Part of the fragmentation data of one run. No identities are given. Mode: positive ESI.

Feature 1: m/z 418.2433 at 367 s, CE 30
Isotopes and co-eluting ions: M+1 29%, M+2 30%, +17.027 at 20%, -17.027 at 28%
99.044:100 103.952:64 150.848:75 338.962:74

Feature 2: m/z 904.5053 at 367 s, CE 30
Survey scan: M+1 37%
98.043:8 146.982:42 184.074:31 290.870:10 392.688:8 580.600:9 617.459:10 639.440:100 763.436:33 766.874:9 822.501:26

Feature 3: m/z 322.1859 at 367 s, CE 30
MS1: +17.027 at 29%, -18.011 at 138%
59.322:100 60.741:78 67.232:79 99.044:98 111.482:89 122.238:82

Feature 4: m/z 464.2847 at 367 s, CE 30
62.949:81 122.004:75 153.137:90 163.959:100 282.198:88

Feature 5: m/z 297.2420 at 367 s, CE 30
53.047:90 73.072:93 73.884:87 294.254:100

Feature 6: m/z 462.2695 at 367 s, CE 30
54.656:66 58.987:65 59.327:65 60.692:72 79.343:56 88.112:100 102.127:88 127.307:61 228.309:61

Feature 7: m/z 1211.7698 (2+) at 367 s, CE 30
184.073:100 442.513:12 498.301:14 524.317:16 639.440:29 640.444:15 676.453:14 745.294:15 800.531:16 822.507:21 823.497:17 2144.619:13

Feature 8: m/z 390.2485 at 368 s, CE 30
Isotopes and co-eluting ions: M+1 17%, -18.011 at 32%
88.112:17 89.917:8 97.890:9 149.023:100 347.696:9

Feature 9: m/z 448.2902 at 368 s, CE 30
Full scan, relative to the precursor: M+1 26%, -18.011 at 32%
68.975:30 80.948:34 88.112:100 179.999:29 184.903:29 307.137:31

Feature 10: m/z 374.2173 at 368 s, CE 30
56.796:68 78.386:79 88.112:100 88.215:70 100.704:65

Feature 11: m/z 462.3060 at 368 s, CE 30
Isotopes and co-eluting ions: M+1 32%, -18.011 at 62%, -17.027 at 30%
50.234:78 88.112:100 91.766:82 137.350:84 203.066:74

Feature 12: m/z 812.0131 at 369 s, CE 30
86.096:4 125.000:2 184.073:100 628.444:3

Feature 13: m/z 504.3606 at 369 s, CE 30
59.060:57 78.034:42 81.009:47 88.112:100 127.923:45 149.844:45

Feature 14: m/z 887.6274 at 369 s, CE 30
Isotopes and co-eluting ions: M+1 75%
99.863:16 152.168:16 184.073:100 282.913:15 313.194:16

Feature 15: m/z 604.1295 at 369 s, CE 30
98.869:37 123.117:65 181.923:44 197.883:43 202.107:100 216.123:73 285.185:40 319.312:43 485.287:60

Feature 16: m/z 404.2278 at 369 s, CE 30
69.384:32 81.267:37 88.112:100 152.560:28

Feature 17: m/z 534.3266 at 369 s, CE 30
64.236:100 121.747:92 137.543:79 138.286:100 330.254:91 409.735:89

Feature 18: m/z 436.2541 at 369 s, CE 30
74.895:14 112.058:15 123.080:15 132.831:16 149.023:100 167.035:20

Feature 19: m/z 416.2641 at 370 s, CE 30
58.628:35 59.902:35 61.549:38 88.112:100 92.831:34 145.258:34 155.395:36 161.516:53 367.442:35

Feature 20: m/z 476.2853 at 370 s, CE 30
59.060:97 85.048:54 88.112:100 311.030:52 337.170:61 396.310:63

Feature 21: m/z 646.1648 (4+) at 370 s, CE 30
202.107:31 216.123:51 284.185:15 284.684:34 285.185:16 291.194:14 325.724:16 334.729:30 335.229:18 391.744:13 406.263:14 426.271:18 426.768:14 432.783:16 476.320:21 485.290:28 507.000:17 592.644:22 646.169:100 859.526:15 917.571:13 983.591:13

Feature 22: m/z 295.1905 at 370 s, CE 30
86.908:91 99.996:100 124.963:89

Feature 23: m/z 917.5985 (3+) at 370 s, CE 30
202.107:19 284.185:11 285.181:31 325.724:14 367.261:14 485.291:10 517.351:17 617.907:28 618.415:11 658.952:24 759.501:11 790.519:14 817.219:11 817.537:26 817.874:27 868.547:11 917.598:100 1143.224:11 1152.734:10 1284.826:18 1434.917:14 2186.571:10

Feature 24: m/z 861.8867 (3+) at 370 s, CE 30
184.073:17 184.169:22 202.107:22 216.123:45 284.186:9 285.181:15 298.202:7 385.271:7 426.273:7 476.318:9 476.819:8 485.286:11 567.363:8 574.374:8 617.908:10 761.156:8 768.477:10 790.514:9 861.889:100 1142.728:9 1143.231:10 1143.737:8

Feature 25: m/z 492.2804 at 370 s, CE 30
57.940:42 58.904:54 59.060:50 82.964:49 88.112:100 102.128:89 123.080:66 151.938:47 163.820:50 169.087:63 318.976:59 467.504:48

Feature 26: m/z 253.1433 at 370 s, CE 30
89.202:71 123.082:100 205.411:69

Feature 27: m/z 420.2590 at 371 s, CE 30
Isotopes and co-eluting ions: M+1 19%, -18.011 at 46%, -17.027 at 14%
59.060:100 75.113:47 161.901:45 415.316:53

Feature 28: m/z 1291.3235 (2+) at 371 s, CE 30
184.169:50 202.107:18 216.123:38 284.186:11 285.181:26 298.201:20 367.259:15 385.270:13 467.343:8 485.286:11 499.301:14 568.362:9 668.446:9 768.470:8 850.549:8 942.627:9 1043.174:9 1084.214:8 1140.728:8 1141.237:8 1291.331:100 1292.824:18

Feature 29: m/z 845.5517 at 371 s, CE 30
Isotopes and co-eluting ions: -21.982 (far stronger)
146.982:6 184.073:100 323.721:3 341.291:3 588.886:3 662.489:4 663.491:17 787.463:5

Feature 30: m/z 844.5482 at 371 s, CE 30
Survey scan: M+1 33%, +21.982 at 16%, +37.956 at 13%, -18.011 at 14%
146.982:6 184.073:94 185.076:4 333.788:3 375.837:3 661.480:100 662.495:6 785.475:27 844.561:6

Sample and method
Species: Caenorhabditis elegans
Instrument: Thermo Orbitrap ID-X Tribrid
Time: day 1 adult
Medium: NGM plates with OP50, 51 mM NaCl
Method: positive mode lipidomics, C18
Material: whole worms (day 1 adults)
Genotype: wild type
Sample: sample source: C.Elegans tissue
Data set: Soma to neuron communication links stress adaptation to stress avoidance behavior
